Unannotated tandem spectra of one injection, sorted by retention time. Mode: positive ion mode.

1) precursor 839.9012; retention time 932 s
279.835 (100)
280.169 (47)
176.969 (43)

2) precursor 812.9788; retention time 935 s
539.291 (100)
313.276 (100)
551.506 (64)
569.517 (40)
540.295 (28)
702.218 (24)
552.510 (21)
570.520 (17)
314.279 (16)
465.254 (15)
270.855 (14)
298.348 (13)
331.286 (10)
415.044 (7)

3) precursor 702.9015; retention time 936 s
445.122 (100)
371.103 (96)
429.091 (62)
372.102 (27)
446.121 (27)
297.084 (26)
223.065 (25)
447.119 (22)
355.072 (18)
315.095 (16)
373.100 (15)
430.090 (14)
667.180 (12)
431.088 (10)

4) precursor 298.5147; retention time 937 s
223.065 (100)

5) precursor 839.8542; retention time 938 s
279.835 (100)
299.352 (100)
176.969 (48)
280.169 (42)

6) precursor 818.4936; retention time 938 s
272.842 (100)
818.485 (85)
591.499 (63)
809.070 (50)
408.760 (49)
176.970 (41)
579.284 (38)

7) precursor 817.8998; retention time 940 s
812.561 (100)
272.842 (79)
591.499 (55)
703.219 (42)
408.759 (40)
415.045 (40)
299.352 (40)
176.970 (35)

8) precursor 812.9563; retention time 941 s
539.291 (100)
313.275 (99)
551.506 (59)
569.517 (40)
540.295 (28)
552.510 (21)
570.520 (17)
270.855 (16)
314.279 (16)
465.254 (13)
331.286 (11)
271.190 (8)
176.969 (6)

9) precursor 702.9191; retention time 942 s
445.122 (100)
371.103 (99)
429.091 (62)
223.065 (25)
446.121 (25)
297.084 (22)
372.102 (22)
313.275 (20)
315.095 (19)
355.072 (19)
430.090 (17)
447.119 (17)
373.100 (14)
431.088 (12)

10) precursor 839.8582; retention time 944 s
279.835 (100)
299.352 (71)
176.970 (50)
280.169 (49)

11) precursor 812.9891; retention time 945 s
539.291 (100)
313.275 (91)
551.506 (60)
569.517 (43)
540.295 (28)
552.510 (21)
270.856 (17)
314.279 (16)
570.520 (14)
465.254 (12)
331.286 (9)
298.349 (9)
176.969 (6)
190.903 (6)

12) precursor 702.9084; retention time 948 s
371.103 (100)
445.122 (97)
429.091 (66)
223.065 (34)
446.121 (25)
372.102 (21)
297.084 (20)
447.119 (20)
355.072 (20)
315.095 (19)
430.089 (14)
667.181 (14)
373.100 (12)
431.088 (12)

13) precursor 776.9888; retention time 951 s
371.103 (100)
503.110 (72)
445.123 (64)
741.199 (41)
429.091 (40)
389.114 (33)
519.142 (29)
742.200 (29)
299.063 (29)
297.084 (25)
504.110 (24)
372.102 (22)
743.197 (22)
446.121 (16)

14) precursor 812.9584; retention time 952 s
313.275 (100)
539.291 (98)
519.142 (75)
551.506 (63)
504.110 (47)
569.517 (45)
429.091 (43)
741.200 (41)
373.100 (38)
540.295 (29)
372.107 (29)
338.344 (27)
552.510 (24)
297.084 (20)

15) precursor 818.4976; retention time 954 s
298.349 (100)
272.842 (43)
176.970 (22)
591.499 (19)
809.068 (18)

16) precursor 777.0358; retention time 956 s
371.104 (100)
503.111 (76)
445.123 (59)
741.200 (46)
429.092 (38)
742.201 (34)
389.114 (33)
504.111 (28)
743.199 (25)
519.142 (24)
372.103 (22)
505.107 (17)
446.122 (15)
373.100 (14)

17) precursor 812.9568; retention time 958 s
742.199 (100)
373.100 (27)
744.196 (23)
355.072 (20)
313.275 (19)
539.291 (19)
372.107 (19)
551.506 (12)
371.100 (9)
569.517 (8)
742.226 (6)
281.053 (6)
781.192 (6)
780.230 (6)

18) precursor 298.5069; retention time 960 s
176.970 (100)

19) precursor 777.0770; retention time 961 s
503.113 (100)
445.125 (62)
741.202 (58)
371.104 (53)
504.112 (47)
742.203 (46)
429.093 (42)
743.201 (37)
519.144 (32)
505.109 (25)
389.115 (24)
446.124 (21)
744.201 (17)
520.145 (15)

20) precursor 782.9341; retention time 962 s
781.194 (100)
371.104 (34)
781.224 (8)
504.115 (8)
260.734 (7)
430.091 (7)
781.163 (7)
446.122 (6)
373.100 (6)
261.066 (5)
777.240 (5)
780.235 (4)

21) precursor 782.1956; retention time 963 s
782.194 (100)
260.734 (9)
373.100 (9)
780.234 (8)
261.066 (8)
745.196 (7)
371.103 (5)
505.107 (5)
447.119 (4)
372.103 (4)
374.099 (4)
507.104 (4)
506.107 (4)
391.098 (3)

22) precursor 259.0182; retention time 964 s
156.440 (100)
195.550 (49)
196.050 (35)
156.840 (20)

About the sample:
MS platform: solariX
Preparation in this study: Solid-phase extraction of DOM (PPL), LC-MS/MS in positive mode on a solariX instrument.
Method: positive mode MS2, solariX
Run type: pooled QC
Title: DOM Interlab-LCMS 2021- Lab 023
MassIVE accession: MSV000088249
